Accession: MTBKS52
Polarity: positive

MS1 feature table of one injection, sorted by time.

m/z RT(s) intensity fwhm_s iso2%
537.184 880 2.3e1 4 -
482.483 881 1.6e1 4 -
270.603 881 3.3e1 8 -
685.123 881 2.6e1 4 -
508.488 882 2.8e1 3 -
102.129 882 1.2e1 13 -
687.130 882 1.9e1 3 -
286.912 882 1.1e1 5 -
676.680 882 1.1e1 9 -
965.556 883 2.8e1 7 -
542.187 883 2.1e1 3 -
543.195 883 1.4e1 5 -
538.539 883 2.3e1 6 -
114.018 883 1.2e1 5 -
115.967 884 2.3e1 7 -
140.997 884 3.8e1 3 -
604.592 885 1.9e1 5 -
101.011 885 1.9e1 4 -
966.562 885 1.2e1 6 -
138.981 886 1.4e1 4 -
182.963 886 3.6e1 4 -
354.347 886 2.8e1 4 -
241.888 887 2.0e1 7 -
141.988 887 3.9e1 3 -
506.266 887 3.1e1 5 -
510.485 887 2.1e1 3 -
113.966 887 1.3e1 4 -
582.608 888 1.7e1 7 -
622.646 888 1.7e1 4 -
686.116 888 1.3e1 4 -
550.535 888 2.0e1 5 -
536.526 888 1.8e1 4 -
284.913 889 2.6e1 3 -
492.466 889 2.1e1 9 -
662.667 889 1.6e1 7 -
449.272 889 3.5e1 5 -
542.205 889 3.1e1 10 -
270.609 889 2.4e1 5 -
662.654 889 1.6e1 5 -
641.131 890 2.6e1 7 -
100.011 890 2.3e1 4 -
588.555 890 1.8e1 3 -
291.619 890 1.6e1 3 -
184.990 890 6.3e1 8 -
648.653 890 1.7e1 7 -
639.127 891 3.1e1 5 -
552.545 891 2.9e1 5 -
637.319 891 1.7e1 9 -
480.471 891 1.4e1 6 -
314.284 891 5.4e1 6 -
304.978 891 2.1e1 3 -
482.476 891 1.9e1 5 -
590.568 891 1.8e1 6 -
969.582 891 1.6e1 5 -
636.628 891 1.5e1 5 -
508.489 892 2.6e1 4 -
110.021 892 2.3e1 6 -
537.188 892 2.0e1 4 -
433.242 892 1.8e1 13 -
965.563 892 1.7e1 7 -
454.443 892 1.2e1 4 -
967.549 892 2.8e1 3 -
486.294 892 1.7e1 3 -
538.205 892 1.4e1 4 -
534.506 893 2.8e1 5 -
494.467 893 2.2e1 5 -
518.485 893 1.7e1 5 -
686.148 893 1.6e1 4 -
137.965 893 1.1e1 10 -
594.603 893 2.7e1 7 -
522.510 893 2.2e1 11 -
582.607 893 2.1e1 10 -
312.261 893 1.6e1 5 -
485.289 894 6.0e1 3 -
552.556 894 2.9e1 6 -
618.593 894 2.2e1 9 -
622.620 894 2.1e1 6 -
1021.489 894 1.3e1 5 -
468.278 894 3.2e1 8 -
560.526 894 2.7e1 7 -
496.492 894 2.6e1 4 -
596.618 894 1.9e1 5 -
604.591 894 1.7e1 4 -
638.640 894 1.4e1 5 -
540.206 895 3.9e1 3 -
483.278 895 3.5e1 6 -
304.983 895 3.2e1 5 -
578.198 895 2.6e1 9 -
545.199 895 1.5e1 5 -
245.887 896 3.6e1 6 -
291.624 896 2.5e1 5 -
621.129 896 1.3e1 4 -
454.432 896 1.2e1 3 -
565.554 896 1.2e1 5 -
687.131 896 3.1e1 6 -
554.562 896 2.1e1 5 -
112.519 897 5.1e1 9 -
989.520 897 1.8e1 5 -
270.601 897 1.7e1 8 -
968.585 897 1.5e1 9 -
542.212 897 3.7e1 4 -
524.528 897 2.3e1 10 -
1023.462 897 2.1e1 8 -
544.487 897 1.7e1 5 -
448.263 898 5.3e1 6 -
646.612 898 1.8e1 4 -
113.966 898 1.6e1 3 -
486.305 898 2.7e1 8 -
449.270 899 6.3e1 18 -
339.171 899 5.0e1 4 -
498.507 899 1.7e1 5 -
528.326 899 1.6e1 4 -
532.478 899 1.4e1 5 -
536.189 899 1.3e1 8 -
543.216 899 5.4e1 6 -
534.512 899 2.7e1 7 -
508.492 899 2.5e1 4 -
508.282 900 5.1e1 8 -
271.096 900 3.5e1 5 -
604.589 900 2.6e1 3 -
574.537 900 1.9e1 4 -
300.984 900 1.8e1 10 -
522.514 900 3.9e1 3 -
271.101 900 3.8e1 5 -
608.618 900 2.9e1 12 -
142.993 900 2.5e1 9 -
399.407 900 2.2e1 6 -
990.571 900 1.3e1 6 -
620.610 901 2.8e1 4 -
114.016 901 2.4e1 13 -
486.293 901 2.3e1 5 -
399.399 901 2.2e1 5 -
544.212 901 2.0e1 4 -
337.345 901 1.7e1 3 -
448.260 901 4.6e1 12 -
506.267 901 3.2e1 4 -
144.984 901 3.1e1 3 -
689.132 901 2.0e1 4 -
580.213 902 4.5e1 12 -
138.984 902 3.5e1 4 -
548.522 902 2.8e1 8 -
522.504 902 2.5e1 2 -
577.553 902 1.4e1 6 -
149.030 902 1.4e1 4 -
648.656 902 2.1e1 5 -
582.595 902 2.0e1 8 -
537.191 902 1.9e1 7 -
516.455 902 1.4e1 5 -
683.144 902 1.2e1 5 -
621.606 902 1.2e1 6 -
558.502 902 1.2e1 4 -
540.205 903 3.8e1 9 -
967.552 903 3.3e1 5 -
291.622 903 3.0e1 5 -
146.982 903 1.9e1 5 -
484.490 903 1.8e1 3 -
610.614 903 1.6e1 6 -
525.532 903 1.6e1 7 -
652.676 903 1.2e1 5 -
543.205 903 6.4e1 22 -
241.892 903 2.4e1 7 -
616.588 903 2.3e1 4 -
480.446 903 1.9e1 5 -
516.336 903 1.2e1 5 -
641.143 904 4.1e1 11 -
508.487 904 2.5e1 4 -
622.620 904 2.4e1 3 -
638.657 904 2.3e1 7 -
115.967 904 4.8e1 10 -
520.483 904 2.2e1 10 -
508.272 905 5.8e1 8 -
542.210 905 4.6e1 6 -
536.526 905 3.6e1 5 -
550.547 905 3.4e1 4 -
524.532 905 2.6e1 4 -
650.664 905 1.8e1 8 -
602.565 905 1.8e1 7 -
660.643 905 1.8e1 5 -
1021.476 905 1.4e1 5 -
674.659 905 1.4e1 8 -
113.522 905 1.4e1 8 -
492.449 905 1.3e1 3 -
271.601 905 1.2e1 4 -
167.987 905 1.1e1 6 -
1023.474 905 2.9e1 18 -
506.476 905 2.5e1 7 -
433.241 905 1.9e1 6 -
990.511 905 1.3e1 4 -
580.220 906 4.6e1 4 -
604.580 906 3.1e1 7 -
606.612 906 2.7e1 3 -
576.551 906 2.1e1 4 -
662.664 906 1.8e1 7 -
141.992 906 5.2e1 6 -
145.958 906 4.5e1 23 -
141.960 906 3.8e1 5 -
969.575 906 3.3e1 10 -
639.138 906 3.2e1 6 -
110.020 906 3.1e1 33 -
486.311 906 2.2e1 4 -
